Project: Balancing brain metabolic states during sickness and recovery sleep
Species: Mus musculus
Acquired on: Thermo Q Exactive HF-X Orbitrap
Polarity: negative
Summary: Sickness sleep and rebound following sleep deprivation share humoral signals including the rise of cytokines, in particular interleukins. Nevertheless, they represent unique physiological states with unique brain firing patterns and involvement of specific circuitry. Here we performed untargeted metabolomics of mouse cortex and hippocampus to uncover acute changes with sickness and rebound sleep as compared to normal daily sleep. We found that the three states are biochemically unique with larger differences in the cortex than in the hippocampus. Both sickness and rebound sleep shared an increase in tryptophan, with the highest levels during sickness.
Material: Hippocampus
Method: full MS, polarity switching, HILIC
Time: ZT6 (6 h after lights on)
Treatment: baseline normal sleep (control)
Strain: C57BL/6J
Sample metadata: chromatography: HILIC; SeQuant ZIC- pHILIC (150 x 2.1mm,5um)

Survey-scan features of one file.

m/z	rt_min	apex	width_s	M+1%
774.545	1.34	1.4e6	7	56
271.228	1.34	6.7e5	12	-
742.540	1.34	4.6e5	8	56
241.072	1.34	3.9e5	10	-
313.238	1.34	3.8e5	19	-
327.218	1.34	3.8e5	20	-
128.035	1.36	2.8e6	4	-
746.514	1.36	2.7e6	8	47
766.540	1.36	2.7e6	8	53
762.509	1.36	2.6e6	8	39
790.540	1.36	2.4e6	7	55
748.530	1.36	1.4e6	7	39
772.529	1.36	1.1e6	8	59
764.525	1.36	9.7e5	9	49
303.277	1.36	8.9e5	8	29
750.546	1.36	8.4e5	9	66
788.524	1.36	8.3e5	8	43
722.513	1.36	7.7e5	7	-
255.267	1.36	7.5e5	14	15
213.186	1.36	7.0e5	12	-
726.545	1.36	6.4e5	8	60
700.529	1.36	4.4e5	10	53
739.511	1.36	3.9e5	10	-
347.210	1.38	3.2e6	7	42
223.028	1.38	6.4e5	16	-
697.291	1.38	6.1e5	9	-
299.202	1.38	5.9e5	11	-
269.139	1.38	5.5e5	10	-
309.170	1.38	5.0e5	7	-
77.271	1.38	4.1e5	7	-
608.321	1.38	3.5e5	8	-
716.524	1.38	3.5e5	9	-
249.150	1.38	3.1e5	16	-
171.139	1.40	2.3e6	102	-
89.024	1.40	1.4e6	34	-
165.041	1.40	1.3e6	11	-
239.059	1.40	8.9e5	17	-
711.423	1.40	8.4e5	9	41
459.008	1.40	4.2e5	11	-
255.244	1.40	4.0e5	9	-
315.253	1.40	3.8e5	11	-
121.029	1.42	4.0e6	10	-
73.029	1.43	2.1e6	24	-
339.327	1.43	7.6e5	10	27
846.587	1.43	6.1e5	11	-
310.311	1.43	4.2e5	17	-
313.078	1.43	3.6e5	6	-
391.249	1.43	3.3e5	10	-
894.587	1.43	3.1e5	19	-
87.045	1.45	3.8e6	4	-
821.575	1.45	2.5e6	19	30
842.556	1.45	2.1e6	14	45
311.295	1.45	2.0e6	16	23
866.556	1.45	1.6e6	13	47
868.571	1.45	7.3e5	12	60
758.571	1.45	4.3e5	11	-
693.412	1.45	3.7e5	10	-
892.571	1.45	3.5e5	10	55
221.082	1.45	3.2e5	21	-
213.149	1.45	3.1e5	7	-
70.817	1.47	4.6e6	16	-
70.818	1.47	4.2e6	16	-
143.108	1.47	3.9e6	19	-
297.243	1.47	2.4e6	21	15
269.248	1.47	2.2e6	23	-
401.290	1.47	2.0e6	17	29
568.268	1.47	9.9e5	11	46
71.068	1.47	9.3e5	16	-
870.587	1.47	8.6e5	14	50
71.068	1.47	8.5e5	14	-
792.541	1.47	6.8e5	20	-
699.497	1.47	6.8e5	14	-
233.155	1.47	6.5e5	32	-
619.289	1.47	6.0e5	13	-
284.304	1.47	5.4e5	12	-
297.280	1.47	5.0e5	10	-
202.091	1.47	3.1e5	7	-
133.066	1.49	3.1e6	13	11
282.320	1.49	6.6e5	16	-
282.270	1.49	6.2e5	12	-
284.658	1.49	6.1e5	7	-
281.881	1.49	5.6e5	7	-
186.113	1.49	5.0e5	6	-
395.243	1.49	4.2e5	17	-
191.071	1.49	3.3e5	11	-
283.271	1.51	2.2e6	11	-
85.029	1.51	1.4e6	10	-
97.029	1.51	1.1e6	13	-
205.160	1.51	1.1e6	18	19
794.556	1.51	8.6e5	19	47
285.126	1.51	8.6e5	9	-
219.102	1.51	7.6e5	17	-
723.596	1.51	6.2e5	12	-
283.292	1.51	6.0e5	10	-
848.603	1.51	5.7e5	19	66
75.009	1.51	5.1e5	34	-
818.556	1.51	4.3e5	20	77
417.322	1.51	3.8e5	12	-
277.156	1.51	3.4e5	10	-
163.076	1.51	3.4e5	13	-
393.278	1.51	3.3e5	18	-
371.280	1.51	3.2e5	11	-
373.296	1.51	3.0e5	14	-
296.259	1.53	3.8e6	11	19
344.280	1.53	1.1e6	18	-
70.571	1.53	1.1e6	17	-
457.187	1.53	1.1e6	12	-
283.249	1.53	1.1e6	10	-
70.572	1.53	1.0e6	16	-
329.269	1.53	7.6e5	14	22
326.270	1.53	7.0e5	13	-
673.481	1.53	5.7e5	11	-
793.544	1.53	4.3e5	14	-
270.252	1.53	4.1e5	19	-
255.242	1.53	3.9e5	18	-
403.306	1.53	3.7e5	14	-
125.097	1.53	3.4e5	28	-
185.118	1.53	3.2e5	21	-
129.092	1.55	3.0e6	14	-
283.303	1.55	2.9e6	20	-
174.041	1.55	2.4e6	53	-
298.275	1.55	1.9e6	12	16
312.254	1.55	8.2e5	12	-
255.226	1.55	8.2e5	14	-
145.050	1.55	7.5e5	17	-
189.092	1.55	6.0e5	13	-
268.264	1.55	4.2e5	11	-
700.502	1.55	3.5e5	21	-
145.087	1.55	3.4e5	22	-
182.964	1.56	3.2e6	7	-
184.961	1.56	1.2e6	10	-
280.265	1.56	1.1e6	17	-
282.273	1.56	7.6e5	13	-
255.227	1.56	6.2e5	7	-
107.036	1.56	5.9e5	6	-
644.503	1.56	3.3e5	10	-
336.327	1.56	3.3e5	12	-
310.238	1.56	3.2e5	9	-
209.118	1.56	3.1e5	12	-
93.034	1.58	4.0e6	22	-
242.176	1.58	2.7e6	7	14
791.593	1.58	5.2e5	18	56
175.097	1.58	3.8e5	6	-
177.092	1.58	3.5e5	20	-
193.087	1.58	2.9e5	25	-
143.108	1.60	3.9e6	7	-
283.305	1.60	1.1e6	9	-
314.270	1.60	8.7e5	17	-
283.300	1.60	8.3e5	12	-
155.108	1.60	6.1e5	21	-
789.577	1.60	6.0e5	14	-
226.181	1.62	6.6e5	12	-
528.309	1.62	5.6e5	12	38
164.095	1.62	3.4e5	6	-
163.113	1.62	3.2e5	10	-
500.278	1.64	3.5e6	11	25
112.985	1.64	2.7e6	8	-
215.110	1.64	1.5e6	7	18
83.025	1.64	9.8e5	11	-
185.028	1.64	8.5e5	9	-
214.054	1.64	5.5e5	7	-
431.228	1.64	5.5e5	9	-
241.085	1.64	4.4e5	7	-
111.056	1.64	3.7e5	21	-
183.102	1.64	2.9e5	28	-
93.034	1.66	4.3e6	27	-
480.309	1.66	1.9e6	13	29
462.299	1.66	1.5e6	11	28
171.103	1.66	1.5e6	19	11
436.283	1.66	6.5e5	12	-
228.160	1.66	5.9e5	7	-
229.156	1.66	3.7e5	9	-
153.092	1.66	3.1e5	23	-
212.165	1.66	3.0e5	11	-
478.294	1.68	2.8e6	11	27
464.314	1.68	4.9e5	15	-
207.012	1.68	3.4e5	9	-
300.158	1.69	5.5e5	8	-
113.061	1.69	4.2e5	17	-
127.040	1.69	3.9e5	28	-
112.040	1.69	3.3e5	16	-
452.278	1.71	1.8e6	10	27
357.203	1.71	1.5e6	7	18
300.181	1.71	1.3e6	8	-
628.325	1.71	3.3e5	9	-
143.108	1.73	3.7e6	15	-
437.267	1.73	2.4e6	9	25
112.985	1.73	1.4e6	7	-
604.326	1.73	8.4e5	9	28
483.116	1.73	5.4e5	18	-
180.033	1.73	4.9e5	7	-
457.236	1.73	4.8e5	9	22
149.061	1.73	4.1e5	23	-
492.309	1.73	3.7e5	8	-
584.357	1.75	2.7e6	10	30
254.116	1.75	2.0e6	6	-
157.087	1.75	1.1e6	9	-
463.283	1.75	7.1e5	9	22
520.340	1.75	6.1e5	8	28
202.108	1.75	4.8e5	4	-
